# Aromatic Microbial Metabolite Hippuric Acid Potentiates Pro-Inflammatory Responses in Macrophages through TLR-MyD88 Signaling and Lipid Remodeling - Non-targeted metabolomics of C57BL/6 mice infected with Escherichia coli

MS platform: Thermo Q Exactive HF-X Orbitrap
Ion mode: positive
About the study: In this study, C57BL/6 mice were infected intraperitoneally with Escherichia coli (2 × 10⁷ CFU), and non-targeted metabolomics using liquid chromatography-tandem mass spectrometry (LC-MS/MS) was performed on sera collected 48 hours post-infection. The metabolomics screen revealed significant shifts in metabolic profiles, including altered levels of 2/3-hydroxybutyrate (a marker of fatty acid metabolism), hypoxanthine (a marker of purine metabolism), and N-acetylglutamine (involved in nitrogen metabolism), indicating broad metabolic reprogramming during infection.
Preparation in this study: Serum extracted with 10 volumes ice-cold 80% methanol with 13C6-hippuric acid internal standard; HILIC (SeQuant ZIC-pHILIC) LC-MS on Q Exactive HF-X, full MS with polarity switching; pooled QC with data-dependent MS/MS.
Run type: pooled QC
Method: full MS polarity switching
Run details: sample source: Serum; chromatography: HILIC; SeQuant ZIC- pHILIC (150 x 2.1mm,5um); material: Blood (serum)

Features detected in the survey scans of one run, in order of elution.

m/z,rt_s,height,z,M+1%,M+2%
171.1496,376,3.5e5,-,-,-
118.0714,376,3.2e5,-,-,-
147.0808,376,2.9e5,-,-,-
132.1149,377,7.2e5,-,-,-
112.0872,377,6.5e5,-,-,-
131.0900,377,4.7e5,-,-,-
286.1056,377,3.2e5,-,-,-
262.1443,377,2.7e5,-,-,-
129.0662,378,1.6e6,-,-,-
213.1015,378,3.7e5,-,-,-
209.0926,379,5.8e6,-,-,-
83.0606,379,9.9e5,-,-,-
304.2487,379,7.0e5,-,-,-
263.1971,379,3.6e5,-,-,-
202.1192,380,5.5e6,1,8,-
496.3404,380,3.0e6,-,-,-
344.2285,380,3.1e5,-,-,-
138.0553,381,5.0e6,-,-,-
114.0917,381,4.2e6,-,-,-
150.0587,381,3.6e6,-,-,-
137.0462,381,3.4e6,-,-,-
199.0640,381,1.2e6,-,-,-
269.0885,381,9.2e5,-,-,-
129.1049,381,4.1e5,-,-,-
75.0555,381,3.6e5,-,-,-
350.2075,381,3.4e5,-,-,-
115.0758,381,3.2e5,-,-,-
306.1665,381,3.2e5,-,-,-
147.0768,382,2.1e6,-,-,-
137.0812,382,5.2e5,-,-,-
139.1162,382,3.8e5,-,-,-
400.2449,382,2.9e5,-,-,-
218.1393,383,1.2e6,-,-,-
173.1290,383,1.0e6,-,-,-
199.1698,383,7.1e5,-,-,-
231.0746,383,3.7e5,-,-,-
141.0914,383,3.4e5,-,-,-
82.0654,383,3.1e5,-,-,-
169.1269,383,3.1e5,-,-,-
377.2513,383,3.1e5,-,-,-
192.0660,385,1.5e6,-,-,-
69.0702,385,1.1e6,-,-,-
94.0654,385,8.2e5,-,-,-
118.0656,385,4.7e5,-,-,-
146.0604,385,4.2e5,-,-,-
212.1053,385,3.8e5,-,-,-
119.0926,385,3.7e5,-,-,-
212.0835,385,3.5e5,-,-,-
399.2512,385,3.3e5,-,-,-
343.1903,386,1.5e6,-,-,-
212.0907,386,1.3e6,-,-,-
133.1001,386,8.3e5,-,-,-
136.0761,386,7.8e5,-,-,-
221.0926,386,5.1e5,-,-,-
111.0556,386,4.8e5,-,-,-
215.0947,387,6.9e5,-,-,-
212.0774,387,2.8e5,-,-,-
138.1161,388,1.5e6,-,-,-
118.0893,388,1.4e6,-,-,-
133.0992,388,9.0e5,-,-,-
80.0497,388,5.5e5,-,-,-
153.0411,388,4.0e5,-,-,-
212.1128,388,3.0e5,-,-,-
122.0815,389,3.3e6,-,-,-
249.1531,389,2.1e6,1,6,-
419.3162,389,8.7e5,-,-,-
91.1072,389,4.6e5,-,-,-
212.1199,389,4.6e5,-,-,-
239.1066,389,4.0e5,-,-,-
146.0816,389,3.8e5,-,-,-
369.0093,389,3.3e5,-,-,-
286.0766,390,3.5e5,-,-,-
342.2030,390,3.3e5,-,-,-
291.0320,390,3.2e5,-,-,-
212.0898,391,1.4e6,-,-,-
187.0582,391,2.6e5,-,-,-
223.0970,392,9.4e5,-,-,-
213.1239,392,5.6e5,-,-,-
100.0508,394,1.0e6,-,-,-
218.1141,394,1.0e6,-,-,-
137.0813,394,9.6e5,-,-,-
196.0809,394,6.9e5,-,-,-
176.1286,394,6.4e5,-,-,-
61.0109,394,3.2e5,-,-,-
183.1021,394,3.0e5,-,-,-
157.0612,395,1.4e6,-,-,-
182.1029,395,1.4e6,-,-,-
150.0550,395,1.3e6,-,-,-
383.2183,395,3.1e5,-,-,-
138.0491,396,5.8e6,-,-,-
496.3407,396,5.4e6,-,-,-
520.3409,396,4.4e6,-,-,-
276.1964,396,7.7e5,-,-,-
201.0875,396,5.9e5,-,-,-
159.0769,396,4.4e5,-,-,-
129.1045,396,3.0e5,-,-,-
400.2449,396,2.7e5,-,-,-
139.0506,397,2.5e6,-,-,-
150.0735,397,6.3e5,-,-,-
318.1917,397,5.8e5,-,-,-
659.3372,397,3.8e5,-,-,-
156.0686,397,3.7e5,-,-,-
105.0566,397,3.5e5,-,-,-
158.0768,397,3.1e5,-,-,-
151.0583,398,1.5e6,-,-,-
111.1172,398,5.4e5,-,-,-
155.0755,398,4.4e5,-,-,-
140.1437,398,4.1e5,-,-,-
107.0658,398,4.0e5,-,-,-
140.0447,398,2.7e5,-,-,-
141.1139,399,6.1e6,-,-,-
130.0615,399,1.4e6,-,-,-
212.0900,399,1.4e6,-,-,-
195.0884,399,1.2e6,1,11,-
224.1133,399,1.2e6,1,12,-
87.0266,399,1.2e6,-,-,-
109.1015,399,1.0e6,-,-,-
286.1151,399,5.5e5,-,-,-
106.0490,399,4.0e5,-,-,-
157.0975,399,3.2e5,-,-,-
91.0400,399,2.9e5,-,-,-
195.1233,400,4.1e6,-,-,-
109.0637,400,2.3e6,-,-,-
155.0692,400,2.3e6,-,-,-
222.1258,400,8.1e5,-,-,-
316.1760,400,5.7e5,-,-,-
162.1129,400,3.9e5,-,-,-
134.0604,400,2.7e5,-,-,-
174.1242,400,2.6e5,-,-,-
114.0917,401,4.4e6,-,-,-
158.0684,401,2.2e6,-,-,-
361.1466,401,9.9e5,-,-,-
56.0499,401,6.4e5,-,-,-
157.0720,401,3.8e5,-,-,-
102.0553,403,2.1e6,-,-,-
150.0624,403,1.2e6,-,-,-
617.1814,403,6.5e5,-,-,-
150.0433,403,4.5e5,-,-,-
423.1836,403,4.2e5,-,-,-
156.0758,403,4.0e5,-,-,-
388.1906,403,3.2e5,-,-,-
333.1696,403,2.8e5,-,-,-
134.0315,403,2.7e5,-,-,-
156.0764,404,4.0e5,-,-,-
139.0506,405,4.2e6,1,7,-
88.0760,405,4.0e6,-,-,-
234.0776,405,3.2e6,-,-,-
496.3406,405,2.9e6,-,-,-
520.3409,405,1.9e6,-,-,-
315.1589,405,1.4e6,-,-,-
151.0558,405,7.3e5,-,-,-
153.0662,405,2.9e5,-,-,-
250.0515,406,5.3e5,-,-,-
121.0724,406,5.2e5,-,-,-
83.0606,407,1.2e6,-,-,-
158.0452,407,9.7e5,-,-,-
136.0431,407,9.2e5,-,-,-
104.0778,407,3.8e5,-,-,-
173.0926,408,9.8e5,-,-,-
144.0659,408,5.5e5,-,-,-
204.1347,409,2.9e6,-,-,-
119.0165,409,2.3e6,-,-,-
201.0528,409,1.1e6,-,-,-
104.0684,409,9.9e5,-,-,-
220.1186,409,3.2e5,-,-,-
175.0718,411,5.2e6,-,-,-
114.0917,411,4.6e6,-,-,-
189.0744,411,4.3e6,-,-,-
188.1286,411,1.6e6,1,9,-
111.0669,411,5.0e5,-,-,-
197.0538,411,2.6e5,-,-,-
212.1032,412,1.1e6,-,-,-
150.0272,412,6.9e5,-,-,-
266.0753,412,4.0e5,-,-,-
487.1792,413,1.5e6,1,21,-
98.9845,413,5.5e5,-,-,-
124.0397,413,2.7e5,-,-,-
143.0731,413,2.7e5,-,-,-
158.0452,414,2.2e6,1,10,-
155.0108,414,1.7e6,-,-,-
232.1183,414,3.7e5,-,-,-
204.1348,415,5.1e6,1,8,-
455.1814,415,9.0e5,-,-,-
126.0553,415,5.6e5,-,-,-
256.1661,415,4.4e5,-,-,-
448.1834,415,3.6e5,-,-,-
310.1546,415,3.3e5,-,-,-
205.0863,415,2.6e5,-,-,-
61.0400,416,4.5e6,-,-,-
118.0654,416,3.3e6,-,-,-
58.0655,416,1.6e6,-,-,-
205.0917,416,1.3e6,-,-,-
105.0680,416,7.0e5,-,-,-
172.0374,416,5.1e5,-,-,-
88.0396,416,4.4e5,-,-,-
113.0479,416,3.6e5,-,-,-
204.0873,417,2.1e6,-,-,-
186.0766,417,8.5e5,-,-,-
190.0827,417,5.9e5,-,-,-
104.0736,417,5.7e5,-,-,-
